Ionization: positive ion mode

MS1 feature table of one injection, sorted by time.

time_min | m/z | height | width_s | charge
18.67 | 130.014 | 1.0e1 | 8 | -
18.68 | 193.923 | 4.8e1 | 4 | -
18.68 | 340.862 | 6.3e0 | 4 | -
18.68 | 490.785 | 4.1e0 | 4 | -
18.69 | 117.932 | 2.3e1 | 7 | -
18.69 | 201.005 | 5.1e0 | 4 | -
18.69 | 116.945 | 5.1e0 | 3 | -
18.70 | 186.966 | 5.6e1 | 4 | -
18.70 | 163.950 | 1.8e1 | 6 | -
18.70 | 153.965 | 7.1e0 | 4 | -
18.71 | 130.973 | 7.2e1 | 19 | -
18.71 | 415.770 | 5.1e0 | 4 | -
18.72 | 118.947 | 6.7e1 | 19 | -
18.72 | 145.946 | 3.1e1 | 2 | -
18.73 | 142.969 | 4.6e1 | 5 | -
18.73 | 128.038 | 6.1e0 | 5 | -
18.74 | 101.042 | 1.1e1 | 5 | -
18.75 | 235.869 | 7.2e0 | 4 | -
18.76 | 186.963 | 5.2e1 | 6 | -
18.76 | 128.945 | 1.3e1 | 5 | -
18.76 | 128.970 | 1.4e1 | 3 | -
18.80 | 297.094 | 6.1e0 | 3 | -
18.81 | 330.883 | 2.0e0 | 5 | -
18.81 | 151.962 | 4.1e0 | 3 | -
18.83 | 139.970 | 3.6e1 | 4 | -
18.83 | 117.940 | 2.4e1 | 3 | -
18.83 | 179.065 | 4.1e0 | 5 | -
18.85 | 119.059 | 8.1e0 | 3 | -
18.85 | 153.128 | 2.0e0 | 4 | -
18.86 | 101.044 | 1.3e1 | 4 | -
18.86 | 114.965 | 7.1e0 | 6 | -
18.87 | 156.982 | 9.1e0 | 3 | -
18.87 | 312.889 | 4.1e0 | 2 | -
18.87 | 112.973 | 4.1e0 | 6 | -
18.88 | 129.031 | 6.3e0 | 4 | -
18.88 | 125.971 | 5.1e0 | 6 | -
18.89 | 149.956 | 1.8e1 | 3 | -
18.91 | 114.075 | 3.0e0 | 5 | -
18.92 | 142.966 | 3.7e1 | 5 | -
18.92 | 140.965 | 1.5e1 | 4 | -
